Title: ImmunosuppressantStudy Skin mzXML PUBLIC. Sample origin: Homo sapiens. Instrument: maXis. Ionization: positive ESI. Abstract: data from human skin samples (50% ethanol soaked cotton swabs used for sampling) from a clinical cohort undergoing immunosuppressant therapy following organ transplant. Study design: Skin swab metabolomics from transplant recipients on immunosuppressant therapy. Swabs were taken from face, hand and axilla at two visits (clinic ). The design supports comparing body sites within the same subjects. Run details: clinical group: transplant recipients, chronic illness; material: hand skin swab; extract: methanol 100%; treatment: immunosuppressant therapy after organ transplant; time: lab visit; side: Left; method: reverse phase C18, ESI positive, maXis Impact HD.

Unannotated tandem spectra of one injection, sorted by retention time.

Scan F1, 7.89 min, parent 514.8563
107.0846	376
111.1221	376
127.1188	367
133.0865	837
136.1191	470
143.1048	593
145.1009	395
239.1778	367
310.9734	376
311.2948	10000
312.3001	1523
353.2723	414
377.2207	687
497.4000	395

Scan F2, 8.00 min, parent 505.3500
94.0738	254
105.0707	276
125.0963	283
135.1220	268
137.0945	246
177.1147	254
211.1181	254
223.1285	343
244.0972	298
327.2909	283
378.2217	254
449.3470	276
503.3505	261
505.3487	10000

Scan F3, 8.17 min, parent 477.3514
96.0502	559
99.0417	527
103.0532	559
131.0805	543
133.1061	527
136.0865	543
153.0559	559
163.0897	591
171.0157	862
260.0999	559
339.2504	527
417.3358	543
475.3411	991
477.3540	10000

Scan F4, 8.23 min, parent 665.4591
137.0963	1147
184.0730	2849
211.0977	1613
227.1295	1290
409.2180	2922
439.2032	4248
440.2072	2222
495.2661	8208
496.2664	2186
551.3276	4390
552.3317	2061
607.3893	2240
663.4713	4158
665.4579	10000

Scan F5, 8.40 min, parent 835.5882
167.1073	991
211.0921	708
245.2244	779
265.1381	885
283.2634	1027
329.1596	920
349.2186	1027
353.2321	1080
368.4286	779
506.3394	885
831.5756	1362
832.5504	1221
833.5619	2849
835.5891	10000

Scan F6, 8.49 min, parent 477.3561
91.0542	1520
95.0866	728
107.0858	707
123.1204	685
125.0214	750
135.1179	921
179.1028	707
183.0989	685
185.1469	878
197.1161	728
201.1233	771
347.1789	728
392.2180	707
477.3557	10000

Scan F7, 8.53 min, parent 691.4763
189.1120	924
209.1150	1111
211.1004	1036
227.1244	1049
333.1698	787
407.2460	799
409.2557	749
435.2352	1598
483.3685	737
503.3720	1285
505.3515	1785
688.4755	762
689.4625	4868
691.4731	10000

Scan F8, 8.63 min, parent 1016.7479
227.2016	10000
228.2045	2180
271.2267	695
283.2645	649
311.2960	604
368.4260	418
1016.7433	1079

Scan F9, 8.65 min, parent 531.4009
89.0606	463
149.0959	743
161.1504	439
193.1192	597
209.0775	560
236.1725	463
247.1338	451
261.1446	536
275.1621	10000
276.1656	1669
528.4404	1084
529.3856	511
529.4397	511
531.4076	2034

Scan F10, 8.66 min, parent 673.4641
125.0985	1213
227.1263	1311
281.2487	2583
309.2809	3367
317.1737	3660
319.1852	1506
347.1713	1194
379.2448	1742
417.2227	5107
418.2287	1272
419.2446	1937
515.3772	1174
671.4510	1605
673.4657	10000

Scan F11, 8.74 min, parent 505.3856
95.0342	394
95.0478	434
119.0871	342
169.0901	394
207.0950	394
227.2016	328
255.2328	342
270.3154	394
461.1843	407
502.3563	394
503.2643	605
503.3803	552
503.4158	670
505.3845	10000

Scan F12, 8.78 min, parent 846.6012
175.1324	450
207.1329	384
227.1275	450
227.2013	1727
228.2035	1905
229.2070	1495
237.1043	364
368.4190	813
393.2337	397
659.4573	364
843.5770	787
844.5760	1039
845.0884	397
846.6020	10000

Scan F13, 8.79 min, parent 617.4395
95.0881	287
109.1018	292
119.0886	338
145.1038	274
147.1186	255
189.1112	319
223.0962	278
227.1860	269
283.2626	465
333.1671	1440
335.1803	360
336.1889	324
615.4238	703
617.4389	10000

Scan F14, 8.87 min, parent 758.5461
109.1018	1108
227.2009	1818
228.2027	972
325.1862	648
401.2337	946
402.2341	610
419.2262	673
501.2782	1831
503.2715	660
755.5177	859
755.5904	1133
756.5105	946
756.6064	1395
758.5436	10000

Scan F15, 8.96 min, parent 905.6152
177.1113	1664
251.1268	1047
261.1343	1334
275.1511	947
283.2622	10000
284.2672	2583
311.2942	9971
312.2969	3171
368.4295	1262
419.2244	1292
569.3189	1148
902.6076	2869
903.1279	1306
903.6258	3042

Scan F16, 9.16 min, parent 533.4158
105.0685	550
165.0870	336
193.1187	356
208.1422	367
261.1866	519
270.2377	387
271.2458	356
271.2819	377
321.2406	428
478.2182	387
530.3854	509
531.3514	377
531.4118	794
533.4163	10000

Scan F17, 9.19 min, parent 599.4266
159.0788	950
217.1209	786
255.2475	697
315.1541	1077
317.1727	1749
319.1857	2091
343.2209	1064
411.3585	849
443.3469	10000
444.3511	1888
445.3529	773
485.3556	2065
597.4593	963
599.4238	2725

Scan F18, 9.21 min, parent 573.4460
95.0859	277
123.1206	306
135.1184	347
157.0982	231
177.1621	207
261.1450	8130
262.1492	2074
271.1995	211
289.1751	306
411.3608	10000
412.3634	3545
413.3675	826
571.4111	252
573.4460	2561

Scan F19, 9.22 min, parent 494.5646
84.0892	628
121.0189	713
135.1192	594
147.1156	543
149.1439	526
208.0757	611
249.1497	526
270.3171	577
352.1904	543
365.1776	543
437.2826	526
471.3311	526
478.4918	594
494.5622	10000

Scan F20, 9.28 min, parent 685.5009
133.1002	1031
309.2781	3069
317.1750	1724
377.2260	1083
399.2147	1305
400.2215	1345
401.2296	10000
402.2355	2781
403.2408	1997
527.4058	1462
682.5669	1697
683.4923	3315
683.5716	1201
685.5006	6460

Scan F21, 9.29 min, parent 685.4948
309.2753	3594
310.2791	944
317.1698	689
375.2150	827
399.2151	997
400.2160	806
401.2290	10000
402.2328	2969
403.2404	1516
427.2466	689
682.5637	859
683.4817	1781
683.5576	1198
685.4968	8599

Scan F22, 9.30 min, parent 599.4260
121.1004	1512
145.1038	867
151.1177	887
155.1145	1008
285.1266	887
285.1462	1028
315.1558	10000
316.1559	1149
317.1719	6353
318.1786	1129
319.1861	3025
343.2149	927
345.2088	1572
599.4280	4797

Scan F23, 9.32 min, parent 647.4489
186.1268	815
211.0968	513
233.1731	513
235.1278	553
281.2466	503
333.1632	553
335.1837	634
347.2171	1057
361.2263	916
369.2307	785
391.2131	503
622.4120	553
645.4653	4045
647.4445	10000

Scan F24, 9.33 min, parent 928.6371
87.0437	10000
117.0901	4744
133.0840	2649
157.1195	3083
200.1199	3755
203.1273	5928
204.1256	3242
261.1685	7393
475.2865	3320
765.4880	2964
925.6552	6562
925.6978	3833
926.6497	5415
928.6456	5771

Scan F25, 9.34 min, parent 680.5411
153.0898	3394
179.1073	2671
209.1180	2805
223.1317	4570
233.1556	3845
267.1586	2852
283.2625	10000
284.2665	6514
309.2781	3123
361.2342	6152
385.2249	2805
399.2118	5474
401.2256	4707
677.4067	3350

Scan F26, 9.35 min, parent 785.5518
147.1162	1318
227.1265	868
283.2625	1566
311.2918	2094
317.1788	1194
331.1941	899
499.2616	930
501.2792	2637
502.2856	1039
529.3014	915
781.5704	930
783.5397	1318
783.5626	3472
785.5498	10000

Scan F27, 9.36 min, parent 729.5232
149.0950	1400
261.1439	1500
361.2361	978
389.2312	928
401.2310	1534
415.2073	1484
417.2226	2900
447.2639	978
726.5330	1282
726.5891	3811
727.4185	978
727.5019	2175
727.5307	2378
729.5245	10000

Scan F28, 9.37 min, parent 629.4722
125.0989	240
283.2621	728
307.2565	233
315.1566	535
317.1709	10000
318.1769	1738
319.1826	538
343.1855	334
345.2031	971
347.2170	738
373.2337	247
626.5048	287
627.4546	709
629.4744	2102

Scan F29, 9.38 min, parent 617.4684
151.1013	1346
227.1991	2671
255.2258	2229
269.2455	1192
283.2618	10000
284.2639	2296
307.1885	5474
317.1773	1412
319.1871	6201
320.1895	2472
330.1814	1060
332.2182	1192
615.4558	1523
617.4717	7041

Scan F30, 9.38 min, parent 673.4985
119.0877	1130
283.2621	10000
320.1841	1205
333.1642	2222
361.1996	2881
361.2337	6025
362.2308	1262
387.2202	1168
389.2307	8228
390.2323	2485
391.2431	4727
671.4869	3352
671.5840	1224
673.4983	8042
